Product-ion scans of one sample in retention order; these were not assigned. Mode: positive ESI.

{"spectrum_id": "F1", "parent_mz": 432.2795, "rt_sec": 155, "ions": [[177.124, 178], [212.102, 149], [231.121, 224], [243.104, 183], [251.137, 246], [271.092, 166], [300.182, 215], [301.133, 158], [318.188, 143], [337.189, 181], [369.174, 201], [371.221, 315], [413.179, 160], [415.255, 994], [416.258, 436], [430.174, 226], [430.221, 186], [432.286, 1000]]}

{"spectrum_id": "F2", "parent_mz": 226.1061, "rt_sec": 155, "ions": [[97.108, 94], [110.104, 97], [123.117, 87], [127.067, 90], [149.093, 94], [151.114, 169], [167.069, 158], [167.106, 138], [179.143, 116], [181.081, 83], [184.986, 85], [185.084, 118], [189.093, 203], [207.135, 101], [209.094, 95], [209.158, 92], [210.040, 114], [226.106, 1000]]}

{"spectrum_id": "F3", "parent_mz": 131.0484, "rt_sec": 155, "ions": [[85.964, 851], [121.959, 522], [131.045, 1000]]}

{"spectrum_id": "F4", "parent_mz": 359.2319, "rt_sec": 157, "ions": [[95.085, 233], [109.098, 292], [144.132, 237], [156.078, 324], [163.090, 296], [164.043, 403], [181.085, 237], [207.097, 360], [209.050, 332], [209.120, 411], [211.101, 289], [212.098, 320], [229.121, 1000], [250.071, 281], [265.095, 300], [287.125, 285], [313.145, 372], [357.201, 265]]}

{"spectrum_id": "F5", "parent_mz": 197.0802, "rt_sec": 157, "ions": [[105.066, 136], [107.086, 154], [151.037, 124], [153.063, 114], [174.971, 134], [180.100, 172], [197.078, 1000]]}

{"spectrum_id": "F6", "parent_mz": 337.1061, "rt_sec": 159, "ions": [[86.097, 85], [109.064, 69], [127.036, 73], [147.084, 76], [151.074, 144], [166.084, 46], [172.080, 71], [174.065, 59], [189.122, 77], [207.070, 69], [229.168, 67], [276.100, 58], [283.203, 48], [285.100, 56], [287.117, 53], [311.189, 81], [335.149, 92], [337.105, 1000]]}

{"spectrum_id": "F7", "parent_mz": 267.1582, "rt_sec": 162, "ions": [[141.088, 14], [157.068, 11], [159.082, 34], [161.104, 11], [170.071, 13], [173.060, 10], [174.068, 16], [187.074, 43], [189.090, 43], [190.096, 12], [216.075, 20], [219.103, 20], [221.115, 30], [231.101, 42], [249.112, 1000], [250.116, 137], [267.155, 640]]}

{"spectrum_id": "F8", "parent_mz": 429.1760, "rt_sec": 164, "ions": [[99.039, 201], [167.099, 151], [181.051, 151], [189.093, 198], [191.111, 145], [201.089, 268], [216.119, 182], [231.131, 159], [233.116, 357], [235.088, 187], [249.108, 226], [251.128, 1000], [252.130, 542], [257.117, 224], [268.167, 184], [303.096, 193], [357.122, 165], [427.237, 285]]}

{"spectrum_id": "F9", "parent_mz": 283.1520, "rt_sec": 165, "ions": [[83.090, 338], [103.054, 268], [121.103, 198], [123.043, 210], [145.106, 201], [167.145, 252], [181.051, 468], [181.082, 226], [183.097, 478], [193.123, 198], [210.112, 201], [214.189, 217], [225.115, 207], [243.237, 239], [265.143, 233], [265.179, 302], [281.144, 264], [283.150, 1000]]}

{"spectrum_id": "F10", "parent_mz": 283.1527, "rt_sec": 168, "ions": [[119.080, 236], [123.044, 755], [123.078, 326], [125.062, 241], [126.064, 340], [161.097, 354], [225.216, 311], [241.211, 255], [250.115, 269], [261.069, 241], [261.228, 245], [264.078, 255], [264.161, 292], [265.143, 1000], [266.265, 241], [278.120, 278], [281.044, 340], [281.130, 330]]}

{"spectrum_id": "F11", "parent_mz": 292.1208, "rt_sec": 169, "ions": [[97.064, 381], [122.027, 428], [133.015, 412], [135.079, 247], [140.069, 335], [141.052, 299], [163.049, 459], [171.102, 613], [173.127, 443], [179.073, 428], [203.143, 253], [213.098, 232], [227.182, 335], [246.120, 356], [247.118, 299], [274.112, 1000], [275.104, 345], [288.774, 273]]}

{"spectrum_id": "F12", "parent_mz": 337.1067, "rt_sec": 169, "ions": [[133.084, 59], [175.112, 57], [189.087, 55], [191.051, 64], [192.111, 63], [205.101, 82], [215.135, 61], [219.063, 52], [234.141, 55], [246.002, 53], [271.107, 75], [291.197, 54], [309.072, 55], [309.180, 54], [320.146, 55], [335.185, 102], [335.254, 63], [337.103, 1000]]}

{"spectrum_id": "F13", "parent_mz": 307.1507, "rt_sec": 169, "ions": [[99.077, 63], [128.076, 82], [139.070, 58], [145.100, 59], [181.052, 53], [182.060, 94], [183.139, 63], [191.108, 56], [208.105, 64], [229.121, 75], [247.171, 52], [263.201, 46], [265.154, 38], [289.145, 116], [290.142, 71], [291.194, 79], [305.162, 83], [307.154, 1000]]}

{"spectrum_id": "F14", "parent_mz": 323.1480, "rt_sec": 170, "ions": [[181.048, 115], [187.144, 106], [199.093, 93], [199.176, 89], [202.097, 151], [218.120, 142], [225.080, 115], [241.028, 93], [245.080, 96], [264.135, 123], [269.014, 106], [270.138, 94], [305.196, 113], [307.168, 93], [312.087, 96], [321.174, 105], [321.203, 127], [323.149, 1000]]}

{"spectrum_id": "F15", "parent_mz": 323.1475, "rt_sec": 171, "ions": [[86.096, 113], [110.976, 117], [119.043, 102], [127.041, 136], [136.959, 106], [145.067, 146], [147.042, 119], [179.101, 188], [197.170, 140], [199.053, 119], [242.147, 104], [260.024, 102], [283.267, 246], [305.133, 323], [306.197, 109], [311.019, 111], [321.138, 100], [323.146, 1000]]}

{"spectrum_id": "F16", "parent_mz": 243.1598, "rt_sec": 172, "ions": [[95.084, 202], [97.100, 283], [98.973, 287], [109.065, 234], [143.108, 1000], [147.078, 169], [147.107, 208], [160.983, 173], [161.126, 130], [163.153, 208], [167.107, 156], [199.152, 192], [207.100, 107], [207.129, 137], [209.114, 160], [225.140, 169], [225.180, 98], [243.162, 616]]}

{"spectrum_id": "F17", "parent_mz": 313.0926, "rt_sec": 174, "ions": [[113.060, 379], [129.094, 429], [141.134, 364], [151.044, 1000], [177.096, 364], [190.091, 333], [215.155, 338], [237.089, 576], [238.107, 354], [249.146, 359], [251.109, 606], [252.109, 657], [253.124, 414], [256.152, 419], [277.123, 581], [279.135, 379], [311.165, 550], [311.211, 763]]}

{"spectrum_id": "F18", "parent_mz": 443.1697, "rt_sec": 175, "ions": [[110.071, 122], [151.026, 106], [161.102, 109], [195.065, 126], [209.116, 119], [211.139, 102], [230.012, 106], [235.107, 119], [293.144, 151], [301.140, 102], [310.147, 126], [340.210, 133], [368.240, 126], [389.208, 99], [426.283, 117], [427.168, 104], [441.253, 263], [443.169, 1000]]}

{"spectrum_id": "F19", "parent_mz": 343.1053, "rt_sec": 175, "ions": [[81.039, 181], [109.031, 175], [133.068, 175], [137.064, 155], [163.077, 467], [173.104, 155], [178.117, 179], [181.051, 1000], [182.045, 179], [199.073, 164], [213.158, 161], [216.938, 177], [221.128, 181], [323.184, 203], [325.092, 292], [327.154, 303], [341.189, 237], [343.104, 325]]}

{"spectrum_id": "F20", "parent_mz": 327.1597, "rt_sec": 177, "ions": [[96.056, 225], [118.090, 239], [133.070, 340], [137.059, 610], [163.078, 379], [165.096, 288], [167.075, 396], [169.091, 326], [184.168, 502], [253.089, 260], [275.206, 295], [286.176, 316], [296.695, 235], [309.218, 281], [310.183, 270], [310.204, 277], [325.209, 239], [327.162, 1000]]}

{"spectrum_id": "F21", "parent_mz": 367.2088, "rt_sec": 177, "ions": [[89.060, 72], [145.102, 72], [184.134, 86], [192.172, 102], [193.121, 73], [201.133, 88], [205.130, 73], [221.081, 77], [261.144, 88], [303.162, 84], [322.184, 91], [331.194, 74], [349.204, 114], [349.238, 74], [351.215, 162], [365.129, 170], [365.190, 279], [367.213, 1000]]}

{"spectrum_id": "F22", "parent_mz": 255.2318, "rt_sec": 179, "ions": [[100.077, 269], [109.098, 246], [122.069, 235], [125.134, 254], [135.120, 269], [139.110, 179], [152.079, 284], [154.054, 321], [161.015, 146], [163.045, 194], [170.113, 157], [177.123, 313], [213.182, 179], [219.207, 246], [220.215, 108], [236.136, 138], [237.221, 1000], [255.235, 634]]}

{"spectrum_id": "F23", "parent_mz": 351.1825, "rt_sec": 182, "ions": [[159.090, 135], [165.101, 89], [175.069, 86], [191.077, 98], [214.034, 82], [233.121, 90], [237.046, 89], [275.060, 92], [291.122, 82], [293.080, 103], [293.176, 119], [310.132, 111], [311.083, 157], [335.138, 157], [335.268, 81], [349.202, 270], [349.276, 108], [351.187, 1000]]}

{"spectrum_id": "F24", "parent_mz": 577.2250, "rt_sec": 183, "ions": [[132.109, 821], [167.074, 705], [171.117, 580], [175.125, 598], [177.088, 580], [181.053, 785], [199.094, 723], [233.114, 723], [235.166, 589], [252.168, 571], [269.136, 1000], [269.155, 812], [297.138, 589], [304.101, 777], [354.113, 732], [426.182, 562], [445.188, 785], [575.238, 562]]}

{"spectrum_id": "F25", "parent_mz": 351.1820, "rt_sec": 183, "ions": [[99.086, 59], [109.030, 55], [154.995, 51], [167.110, 52], [183.053, 43], [204.090, 51], [207.106, 50], [239.169, 63], [244.164, 42], [249.102, 83], [291.145, 67], [305.067, 45], [307.151, 59], [333.112, 42], [335.165, 55], [349.158, 61], [349.199, 63], [351.179, 1000]]}

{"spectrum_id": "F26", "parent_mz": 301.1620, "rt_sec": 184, "ions": [[101.057, 191], [138.131, 218], [139.079, 206], [145.100, 221], [163.120, 416], [167.072, 263], [167.104, 206], [183.101, 191], [185.156, 225], [188.100, 233], [189.131, 298], [207.106, 263], [209.118, 366], [235.098, 271], [256.196, 221], [267.158, 1000], [269.172, 191], [283.105, 263]]}

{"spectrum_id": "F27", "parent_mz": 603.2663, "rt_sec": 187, "ions": [[110.070, 43], [179.069, 37], [181.051, 49], [185.080, 71], [209.043, 76], [213.123, 38], [227.058, 191], [245.071, 232], [255.087, 59], [256.087, 42], [263.078, 224], [264.081, 44], [265.105, 46], [326.257, 37], [415.164, 1000], [416.168, 274], [417.168, 41], [433.166, 69]]}

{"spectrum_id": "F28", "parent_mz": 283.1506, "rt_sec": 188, "ions": [[129.080, 105], [135.121, 141], [167.100, 96], [171.176, 78], [173.097, 128], [183.100, 322], [185.113, 105], [201.169, 74], [211.096, 126], [219.173, 107], [223.006, 109], [243.230, 122], [245.233, 78], [261.042, 251], [266.158, 116], [266.179, 100], [267.158, 87], [283.150, 1000]]}

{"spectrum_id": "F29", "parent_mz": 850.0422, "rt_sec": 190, "ions": [[244.927, 46], [258.964, 57], [259.026, 65], [283.080, 51], [291.140, 68], [319.937, 70], [324.933, 61], [371.148, 49], [409.232, 52], [431.152, 49], [547.178, 62], [563.971, 76], [675.988, 117], [695.999, 74], [807.993, 1000], [809.003, 264], [812.788, 50], [850.051, 431]]}

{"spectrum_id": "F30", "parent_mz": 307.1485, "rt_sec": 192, "ions": [[107.085, 95], [115.041, 78], [121.104, 114], [248.156, 96], [260.121, 70], [270.232, 70], [273.129, 70], [289.163, 84], [291.132, 535], [305.139, 55], [305.246, 61], [307.152, 1000]]}

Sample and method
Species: Homo sapiens
Mass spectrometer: maXis
Preparation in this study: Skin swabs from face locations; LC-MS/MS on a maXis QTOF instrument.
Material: facial skin swab
Time: day 14, 24 hours after use
Treatment: Colgate facial cleanser
Data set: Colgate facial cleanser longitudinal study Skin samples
